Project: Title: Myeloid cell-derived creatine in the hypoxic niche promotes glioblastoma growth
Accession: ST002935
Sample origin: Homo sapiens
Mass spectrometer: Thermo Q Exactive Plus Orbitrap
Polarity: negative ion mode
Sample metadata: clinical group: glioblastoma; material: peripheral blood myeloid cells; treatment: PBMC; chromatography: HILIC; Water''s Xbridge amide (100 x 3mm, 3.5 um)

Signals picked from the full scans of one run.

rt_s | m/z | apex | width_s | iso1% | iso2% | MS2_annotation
641 | 780.5088 | 4.8e5 | 14 | - | - |
641 | 222.9301 | 4.6e5 | 47 | - | - |
641 | 305.1658 | 3.8e5 | 21 | - | - |
641 | 821.5092 | 3.6e5 | 10 | - | - |
643 | 739.0034 | 2.8e6 | 42 | - | - |
643 | 306.0768 | 8.5e5 | 11 | - | - |
643 | 809.5288 | 6.2e5 | 21 | - | - |
643 | 619.0226 | 4.4e5 | 31 | - | - |
643 | 222.9325 | 3.7e5 | 12 | - | - |
645 | 146.0458 | 3.0e6 | 9 | - | - |
645 | 225.0241 | 2.2e6 | 42 | - | - |
645 | 250.0311 | 2.1e6 | 7 | - | - |
645 | 228.0491 | 1.3e6 | 7 | - | - |
645 | 332.0342 | 1.1e6 | 7 | - | - |
645 | 140.9582 | 8.4e5 | 28 | - | - |
645 | 414.0374 | 7.6e5 | 9 | - | - |
645 | 496.0396 | 7.0e5 | 5 | - | - |
645 | 862.0116 | 6.7e5 | 37 | - | - |
645 | 739.5049 | 5.6e5 | 31 | - | - |
645 | 578.0449 | 5.5e5 | 7 | - | - |
645 | 635.0175 | 5.4e5 | 29 | - | - |
645 | 387.0525 | 5.3e5 | 28 | - | - |
645 | 838.5527 | 4.3e5 | 26 | - | - |
645 | 756.5477 | 4.2e5 | 9 | - | - |
645 | 604.5173 | 4.1e5 | 28 | - | - |
645 | 526.9875 | 3.3e5 | 26 | - | - |
645 | 471.0093 | 3.2e5 | 14 | - | - |
646 | 142.0203 | 3.0e7 | 53 | - | - |
646 | 879.0515 | 1.9e6 | 37 | 26 | - |
646 | 768.0266 | 1.6e6 | 12 | - | - |
646 | 698.5041 | 6.6e5 | 29 | - | - |
646 | 387.0006 | 6.1e5 | 26 | - | - |
646 | 70.3401 | 4.8e5 | 38 | - | - |
648 | 141.0614 | 2.3e6 | 19 | - | - |
648 | 821.0076 | 2.1e6 | 37 | 28 | - |
648 | 645.0186 | 1.5e6 | 31 | 45 | - |
648 | 798.0505 | 1.1e6 | 33 | - | - |
648 | 756.0460 | 1.1e6 | 9 | - | - |
648 | 780.0069 | 9.3e5 | 40 | - | - |
648 | 305.0415 | 9.3e5 | 40 | - | - |
648 | 141.0370 | 7.7e5 | 12 | - | - |
648 | 141.0772 | 7.5e5 | 12 | - | - |
648 | 352.9975 | 6.3e5 | 14 | - | - |
648 | 616.5002 | 6.1e5 | 36 | - | - |
648 | 649.0118 | 5.6e5 | 9 | - | - |
648 | 575.4960 | 5.5e5 | 24 | 78 | - |
648 | 305.0000 | 4.4e5 | 12 | - | - |
650 | 305.0233 | 1.5e8 | 45 | 9 | 2 |
650 | 387.0266 | 8.8e7 | 42 | 12 | - |
650 | 469.0296 | 4.8e7 | 38 | 14 | 3 |
650 | 551.0318 | 2.9e7 | 38 | 15 | 4 |
650 | 633.0383 | 1.5e7 | 38 | 19 | 6 |
650 | 224.0234 | 1.2e7 | 47 | - | - |
650 | 715.0426 | 1.0e7 | 37 | - | - |
650 | 141.0117 | 4.8e6 | 33 | - | - |
650 | 656.9991 | 3.5e6 | 42 | - | - |
650 | 686.0220 | 1.9e6 | 31 | 47 | - |
650 | 410.9879 | 1.6e6 | 49 | - | - |
650 | 809.0262 | 1.2e6 | 7 | - | - |
650 | 553.0120 | 1.1e6 | 38 | - | - |
650 | 223.0086 | 1.1e6 | 14 | - | - |
650 | 850.0311 | 1.0e6 | 7 | - | - |
650 | 567.0074 | 9.6e5 | 14 | - | - |
650 | 61.2283 | 8.9e5 | 38 | - | - |
650 | 455.0142 | 8.9e5 | 45 | - | - |
650 | 127.9965 | 8.8e5 | 9 | - | - |
650 | 444.9855 | 5.3e5 | 51 | - | - |
650 | 731.0161 | 5.3e5 | 9 | - | - |
650 | 428.0223 | 5.0e5 | 10 | - | - |
650 | 61.2274 | 4.8e5 | 45 | - | - |
650 | 264.0158 | 3.1e5 | 9 | - | - |
651 | 141.0124 | 3.4e6 | 16 | - | - |
651 | 403.0005 | 1.4e6 | 16 | - | - |
651 | 485.0036 | 1.0e6 | 9 | - | - |
651 | 668.9794 | 7.3e5 | 19 | - | - |
651 | 134.0473 | 6.7e5 | 411 | - | - | C5H4N5-
651 | 140.9984 | 6.3e5 | 12 | - | - |
651 | 141.0312 | 5.2e5 | 16 | - | - |
651 | 709.9831 | 4.7e5 | 10 | - | - |
653 | 99.0062 | 2.0e6 | 58 | - | - |
655 | 119.0171 | 1.2e6 | 14 | - | - |
655 | 328.9843 | 3.8e5 | 39 | - | - |
657 | 112.0516 | 9.4e5 | 127 | - | - |
657 | 122.0224 | 8.7e5 | 63 | - | - |
657 | 246.9812 | 4.6e5 | 17 | - | - |
659 | 60.0171 | 4.0e6 | 78 | - | - |
659 | 172.9580 | 5.2e5 | 15 | - | - |
659 | 142.9960 | 4.5e5 | 44 | - | - |
659 | 215.0328 | 3.9e5 | 6 | - | - |
659 | 239.0772 | 3.4e5 | 22 | - | - |
661 | 83.0254 | 7.3e5 | 20 | - | - |
661 | 132.0303 | 7.2e5 | 10 | - | - |
665 | 141.0124 | 5.6e5 | 8 | - | - |
669 | 89.0247 | 3.8e6 | 20 | - | - |
669 | 92.0346 | 2.0e6 | 14 | - | - |
669 | 96.9696 | 9.9e5 | 12 | - | - |
673 | 60.0171 | 3.7e6 | 12 | - | - |
677 | 120.0383 | 1.3e6 | 18 | - | - |
680 | 60.0171 | 3.6e6 | 10 | - | - |
682 | 96.9696 | 1.3e6 | 14 | - | - |
